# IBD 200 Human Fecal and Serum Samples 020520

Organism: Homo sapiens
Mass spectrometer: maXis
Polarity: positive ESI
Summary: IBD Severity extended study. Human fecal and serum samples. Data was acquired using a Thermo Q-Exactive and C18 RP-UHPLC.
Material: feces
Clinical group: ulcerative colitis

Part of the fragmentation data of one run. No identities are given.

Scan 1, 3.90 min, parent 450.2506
MZ	RA
89.060	263
133.085	676
144.077	421
166.089	434
177.115	351
447.236	999
447.735	554
448.244	261

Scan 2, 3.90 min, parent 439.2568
MZ	RA
80.056	55
87.046	42
89.061	667
90.067	75
102.069	137
113.062	56
117.092	109
129.103	79
131.073	104
133.086	999
144.077	359
155.102	60
166.089	278
177.112	486
188.106	54
210.114	65
217.106	52
221.138	230
265.172	63
303.146	40

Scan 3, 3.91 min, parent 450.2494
MZ	RA
89.061	35
133.086	42
144.076	14
166.089	6
177.113	36
187.109	5
205.948	6
221.138	11
261.135	6
274.128	6
425.224	6
447.236	66
447.740	56
448.237	14
450.245	999

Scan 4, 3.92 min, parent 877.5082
MZ	RA
177.107	43
221.135	39
684.155	36
684.744	36
877.497	999

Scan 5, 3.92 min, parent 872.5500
MZ	RA
89.060	728
133.086	999
644.003	343
855.514	584
856.507	355
872.543	752

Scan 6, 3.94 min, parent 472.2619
MZ	RA
89.060	36
120.084	6
133.086	39
144.077	35
166.092	8
177.113	21
178.117	6
188.103	9
219.148	6
220.155	6
221.139	9
229.152	36
230.156	7
251.103	6
262.121	7
265.165	8
321.123	6
447.237	6
469.247	73
469.746	30
470.254	15
472.258	999

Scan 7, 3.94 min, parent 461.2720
MZ	RA
89.061	999
102.068	87
117.090	77
122.063	50
124.080	65
131.070	105
133.086	719
140.070	45
144.077	446
155.099	61
166.090	115
177.113	676
188.106	185
221.137	95
237.117	46
244.166	58
254.143	67
287.147	54
331.173	52
391.198	50

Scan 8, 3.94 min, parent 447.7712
MZ	RA
58.043	140
73.029	91
80.056	168
87.044	174
89.060	999
102.067	284
111.072	140
131.068	125
133.087	897
144.076	70
152.063	63
155.096	96
175.095	99
177.114	186
234.089	60
425.220	68

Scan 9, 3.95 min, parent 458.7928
MZ	RA
87.043	97
89.060	823
102.068	89
133.086	999
134.090	88
144.076	290
145.006	37
146.094	63
155.100	56
166.091	150
175.104	49
177.111	396
217.113	38
221.137	78
265.171	66
457.228	111

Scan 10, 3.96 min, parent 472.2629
MZ	RA
70.067	16
89.060	27
120.081	19
133.085	29
144.078	47
166.091	16
177.112	22
188.106	12
219.149	6
221.139	11
229.155	82
247.148	7
265.166	6
376.226	5
469.248	40
469.748	29
470.246	16
472.257	999

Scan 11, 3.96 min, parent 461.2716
MZ	RA
80.057	129
87.044	74
89.060	844
102.070	135
122.065	191
133.087	999
134.091	116
144.076	456
166.089	245
168.965	64
177.112	785
178.118	81
188.102	148
221.137	190
232.131	60
244.124	89
247.056	63
265.169	84
347.899	55
353.219	56
375.203	67
419.225	65
459.282	75

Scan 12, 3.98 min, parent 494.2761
MZ	RA
89.060	35
133.086	22
144.078	30
166.091	22
177.115	12
188.102	14
210.116	5
221.141	5
491.261	47
491.765	35
492.266	13
494.269	999

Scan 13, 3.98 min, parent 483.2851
MZ	RA
87.044	77
89.060	563
90.063	70
102.068	56
117.092	35
122.062	64
124.080	71
131.072	87
133.086	999
134.091	52
144.077	331
145.076	30
146.104	28
155.098	49
166.091	276
175.099	34
177.112	580
178.117	65
188.104	181
199.095	34
199.125	31
210.116	59
221.139	152
232.129	38
261.132	26
265.164	82
338.052	24
463.251	36

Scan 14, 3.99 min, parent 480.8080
MZ	RA
80.055	40
87.044	85
89.060	550
122.062	63
124.082	60
131.072	57
133.058	31
133.087	999
134.089	63
144.079	328
146.096	78
155.098	35
166.089	101
175.095	74
177.113	430
178.115	67
188.103	103
199.095	34
199.126	66
221.139	138
265.168	99
303.143	44
305.153	35
347.163	45
375.088	31
391.186	34
459.384	37
479.239	126

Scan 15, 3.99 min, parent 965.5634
MZ	RA
962.551	49
965.549	999

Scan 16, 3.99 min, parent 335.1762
MZ	RA
170.084	95
171.089	17
260.093	12
261.106	38
289.109	108
290.111	14
317.104	999
318.106	174
319.108	36

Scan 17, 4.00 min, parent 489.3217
MZ	RA
80.950	85
87.045	116
89.060	473
131.070	157
133.085	999
144.078	486
155.099	115
166.089	339
177.114	103
188.100	131
210.117	139
221.136	213
232.127	110
265.164	98
332.041	98
341.050	92
435.221	98

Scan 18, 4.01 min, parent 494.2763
MZ	RA
80.056	7
87.043	7
89.060	46
102.069	14
124.079	13
133.086	62
134.087	6
144.075	19
166.092	10
177.110	28
188.103	9
221.140	5
265.161	5
430.747	5
491.263	33
491.767	26
492.255	7
494.270	999

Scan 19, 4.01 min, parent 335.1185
MZ	RA
139.054	19
143.002	16
163.028	14
169.076	37
170.084	999
171.087	123
184.086	32
185.093	16
195.057	17
202.075	114
203.077	26
215.080	12
217.079	11
218.083	23
231.088	12
233.107	49
234.102	14
259.088	15
261.106	45
262.094	13
287.090	12
289.109	375
290.114	61
317.103	991
318.106	176
319.107	31
335.119	20

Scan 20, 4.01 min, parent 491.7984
MZ	RA
73.028	282
87.044	121
89.060	571
102.068	385
111.076	101
124.081	413
133.086	999
144.078	319
146.093	112
155.098	356
166.089	234
175.097	315
177.112	473
188.101	213
243.120	149
303.136	88
442.367	103
471.727	104

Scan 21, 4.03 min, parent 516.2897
MZ	RA
89.060	999
133.086	951
144.078	526
166.089	614
177.113	382
188.105	440
232.131	251
254.145	210
505.290	188
513.271	849
513.780	662
514.282	349

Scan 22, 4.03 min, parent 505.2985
MZ	RA
73.065	38
89.060	473
90.063	45
102.068	41
117.088	33
122.064	64
124.078	50
131.070	30
133.086	999
134.089	92
144.077	525
155.098	44
166.090	466
177.111	303
178.113	54
179.121	23
188.104	149
199.121	26
210.118	60
221.139	184
232.129	68
265.160	64
283.171	42
305.154	22
331.180	34
391.184	28
419.230	26

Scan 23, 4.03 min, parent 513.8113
MZ	RA
87.048	84
89.060	205
117.093	69
133.051	92
133.086	999
134.088	128
144.077	497
166.090	416
175.098	96
177.111	767
188.103	230
199.092	81
210.120	184
221.142	254
232.129	166
254.144	182
265.166	97
303.150	82
347.167	100
505.297	100

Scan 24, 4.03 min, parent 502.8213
MZ	RA
73.028	56
80.055	91
87.044	134
89.060	982
90.067	63
102.067	83
122.062	70
124.081	58
131.071	117
133.086	999
134.092	77
144.078	531
146.094	67
155.098	107
166.090	517
175.099	60
177.112	830
178.113	46
188.102	148
221.140	145
222.143	55
239.150	48
254.140	74
265.166	102
437.232	59
466.181	43
472.253	58

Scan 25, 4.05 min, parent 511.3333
MZ	RA
89.060	611
102.067	320
133.085	999
144.076	279
166.092	324
177.113	496
188.101	183
508.283	249

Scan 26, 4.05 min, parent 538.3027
MZ	RA
89.060	25
133.086	28
144.077	36
166.090	17
177.113	14
188.102	21
210.116	6
232.130	6
535.289	22
535.787	27
536.288	11
538.296	999

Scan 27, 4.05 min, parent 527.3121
MZ	RA
67.017	36
87.045	72
89.060	719
102.068	71
122.063	85
131.073	65
133.086	999
134.092	39
144.078	466
146.096	67
155.101	81
166.090	406
168.110	36
175.100	42
177.113	602
178.116	83
188.103	351
199.092	29
199.125	56
210.114	70
221.139	237
232.131	77
254.145	30
265.163	89
305.155	39
309.192	35
479.245	34
523.275	31

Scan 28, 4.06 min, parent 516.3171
MZ	RA
73.029	75
73.062	22
80.055	94
87.044	120
89.060	675
90.064	22
102.068	210
115.076	59
124.080	198
133.086	999
134.090	67
144.078	105
146.094	123
155.100	108
159.093	38
168.110	48
175.093	27
177.113	311
178.114	26
188.104	44
190.119	23
210.115	33
221.139	77
507.881	25
513.271	37
513.777	37

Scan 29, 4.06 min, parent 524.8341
MZ	RA
80.056	29
87.045	67
88.050	28
89.060	653
102.068	60
111.077	49
113.060	63
117.091	57
122.064	119
124.079	87
131.075	30
133.086	999
144.078	457
155.100	116
166.091	328
175.095	73
177.113	540
178.115	31
188.105	86
210.115	33
221.139	238
222.139	34
265.163	47
305.157	36
391.195	31
395.220	29
419.224	40
523.263	62

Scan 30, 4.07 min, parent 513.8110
MZ	RA
73.031	54
80.055	63
87.044	140
89.059	818
90.063	49
102.067	379
124.080	248
133.056	56
133.086	999
134.087	40
144.077	112
146.093	162
155.098	223
166.092	65
168.105	42
175.099	45
177.112	391
197.076	50
221.137	71
222.144	44

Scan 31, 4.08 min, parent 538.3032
MZ	RA
73.027	7
80.055	13
87.044	7
89.060	66
90.064	9
102.069	17
124.082	28
133.086	133
144.076	39
146.092	10
155.099	11
166.091	38
177.113	43
188.106	12
199.125	13
210.117	13
221.138	5
265.167	5
535.289	35
535.789	23
536.283	5
536.790	6
538.296	999

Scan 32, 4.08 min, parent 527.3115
MZ	RA
59.049	34
67.016	42
87.047	82
89.060	924
102.068	62
117.091	64
122.064	61
124.079	68
131.074	40
133.086	999
134.090	78
144.077	741
146.093	65
155.101	69
161.120	37
166.091	481
175.094	50
177.113	476
178.116	99
188.104	220
210.119	67
219.120	35
221.135	149
524.282	41
527.304	41

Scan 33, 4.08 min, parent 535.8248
MZ	RA
73.065	36
80.054	53
87.045	29
89.060	608
102.068	201
117.091	52
124.081	258
131.069	36
133.087	999
134.090	61
135.090	34
144.077	138
146.095	82
155.099	183
166.091	277
175.096	48
177.112	466
188.102	223
210.117	92
221.137	107
232.128	93
243.151	76
249.128	40
254.145	42
265.164	43
481.262	28
527.787	31
533.294	43

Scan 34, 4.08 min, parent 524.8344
MZ	RA
87.043	54
89.060	729
102.067	88
122.066	64
124.080	120
133.086	999
134.088	102
144.076	356
166.089	425
175.099	66
177.113	295
188.104	178
210.112	94
211.119	53
221.140	211
232.129	75
239.149	81
265.164	63
283.172	76
523.267	93
523.304	62

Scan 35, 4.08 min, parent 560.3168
MZ	RA
89.061	27
133.086	42
144.076	33
166.091	38
177.111	13
188.103	22
210.117	13
221.141	8
232.130	8
265.164	7
557.298	29
557.800	22
558.320	7
560.309	999

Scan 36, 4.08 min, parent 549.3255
MZ	RA
87.046	53
89.060	636
90.063	39
102.068	64
117.090	42
122.063	40
131.071	92
133.086	999
134.088	67
144.077	605
146.097	31
155.099	99
166.091	399
175.096	31
177.112	550
178.118	70
188.103	193
199.126	31
210.117	107
221.139	194
232.129	58
239.147	32
254.139	33
265.166	62
309.191	35
331.176	42
375.205	37
546.278	37

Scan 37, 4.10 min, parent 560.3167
MZ	RA
89.060	25
133.086	26
144.077	37
166.090	37
177.113	19
188.104	17
210.115	12
221.136	9
232.128	7
557.299	30
557.804	22
558.308	9
560.310	999

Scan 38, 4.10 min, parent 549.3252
MZ	RA
82.945	21
89.060	611
102.070	34
113.062	23
117.091	23
122.065	77
124.082	25
131.070	52
133.086	999
134.089	93
144.077	555
155.101	71
166.089	370
177.113	553
178.116	50
188.103	172
210.115	63
221.139	153
232.130	90
254.142	64
265.161	57
283.180	26
287.149	33
298.164	27
309.191	69
347.173	39
391.190	22
393.212	27

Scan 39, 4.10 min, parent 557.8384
MZ	RA
87.043	84
89.060	949
102.069	163
133.087	997
134.090	238
144.077	875
155.099	221
157.085	105
166.091	999
177.111	664
188.102	533
199.094	90
210.114	248
211.116	76
221.138	235
229.152	94
230.160	66
232.128	356
283.174	118
287.147	92
309.194	85
328.227	81
332.192	77
391.189	75
461.086	76
549.323	85
549.819	203

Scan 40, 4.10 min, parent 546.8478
MZ	RA
73.063	46
87.045	59
89.060	783
90.063	37
102.068	79
117.090	37
122.066	42
131.072	97
133.086	999
134.089	140
135.103	50
144.078	510
146.097	60
155.101	78
166.089	547
177.112	682
178.118	69
188.102	297
199.135	41
210.118	212
221.139	110
232.127	109
243.149	46
259.122	48
265.162	64
303.146	63
309.193	39
435.226	47

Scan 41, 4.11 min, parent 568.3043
MZ	RA
73.029	52
87.045	64
89.060	639
102.067	91
107.071	56
113.062	60
124.080	105
131.071	67
133.086	999
134.089	52
144.077	460
146.092	74
155.098	114
166.091	471
175.099	74
177.113	749
179.118	60
188.104	377
199.125	71
210.115	177
221.139	374
222.148	59
232.128	160
243.153	74
265.159	82
283.182	52
309.193	77
441.268	61

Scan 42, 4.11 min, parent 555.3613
MZ	RA
87.046	113
89.060	767
102.069	166
124.081	363
133.086	999
144.077	524
146.094	168
155.099	85
166.090	394
177.090	74
177.114	310
188.105	260
199.127	170
221.144	216
229.155	199
232.124	79
243.159	85
265.167	201
309.185	71
327.247	65
551.315	66
552.311	106

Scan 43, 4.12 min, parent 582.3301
MZ	RA
89.060	31
133.085	35
134.094	6
144.078	31
166.090	45
177.113	31
188.103	29
210.116	11
221.136	11
232.131	5
276.156	5
571.327	6
579.314	40
579.816	21
580.336	6
582.323	999

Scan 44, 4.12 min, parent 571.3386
MZ	RA
87.045	57
89.061	638
117.091	53
124.080	36
131.070	63
133.086	999
134.089	44
144.077	620
155.099	115
159.101	28
166.090	469
175.097	49
177.113	481
178.116	42
188.103	297
199.126	50
210.117	194
219.119	28
221.139	230
232.128	130
254.143	53
265.169	50
287.149	39
309.192	64
331.170	32
393.210	46
479.240	28
568.292	37

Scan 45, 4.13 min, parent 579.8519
MZ	RA
73.066	144
87.046	65
89.060	551
117.093	74
133.086	821
134.087	135
144.078	995
166.089	999
177.112	626
188.101	600
210.118	240
221.137	213
232.130	291
254.143	167
265.158	69
267.124	76
298.194	63
309.192	122
392.218	57
481.272	65
523.288	62
571.331	66
571.825	138

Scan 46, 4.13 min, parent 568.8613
MZ	RA
89.061	807
90.063	59
122.065	70
124.080	56
131.072	64
133.087	999
134.090	34
144.077	715
155.098	83
166.091	490
175.098	112
177.112	701
188.103	224
199.122	48
210.117	172
219.126	39
221.137	226
232.129	192
243.124	38
254.142	59
265.161	73
283.177	37
287.145	115
309.186	35
331.170	59
479.247	65
525.286	48
567.297	82

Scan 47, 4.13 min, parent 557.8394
MZ	RA
73.030	33
80.054	115
87.045	118
89.060	778
102.068	183
111.074	53
117.090	95
124.080	375
131.069	77
133.087	999
144.077	79
146.096	113
155.100	251
166.090	58
175.096	56
177.112	514
190.125	41
199.126	102
221.144	94
265.160	43
309.193	36

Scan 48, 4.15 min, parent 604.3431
MZ	RA
89.059	35
131.072	7
133.086	52
134.090	8
144.077	35
166.090	37
177.113	32
188.103	34
210.117	15
221.138	13
232.128	16
254.143	13
593.333	5
601.328	27
601.836	11
602.344	12
604.335	999

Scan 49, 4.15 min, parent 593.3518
MZ	RA
87.044	80
89.060	514
117.091	42
124.081	38
131.071	70
133.086	999
134.090	58
144.078	466
146.098	38
155.101	82
166.090	609
168.105	34
175.098	60
177.113	457
178.116	57
188.102	270
199.126	62
210.119	213
221.139	305
232.129	92
243.121	35
254.141	44
265.166	111
309.196	49
523.269	34
560.302	28
590.307	38
590.820	28

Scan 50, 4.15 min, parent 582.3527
MZ	RA
73.028	34
73.065	30
80.055	66
87.045	60
89.060	602
102.068	150
111.074	52
113.060	26
117.091	44
124.082	146
131.071	45
133.086	999
134.091	68
146.094	134
155.100	165
166.089	90
175.095	61
177.113	415
178.117	23
188.103	57
199.126	87
210.116	36
219.120	24
221.138	186
243.154	35
579.315	28
579.823	24
580.318	33

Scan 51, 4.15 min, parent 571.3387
MZ	RA
87.043	61
88.049	56
89.060	528
102.069	83
124.082	61
133.086	999
144.077	439
166.090	641
175.096	65
177.111	716
178.115	107
188.104	539
210.115	138
219.126	75
221.136	134
232.126	90
265.169	65
309.188	95
331.173	67
350.184	49
399.926	49
507.272	62
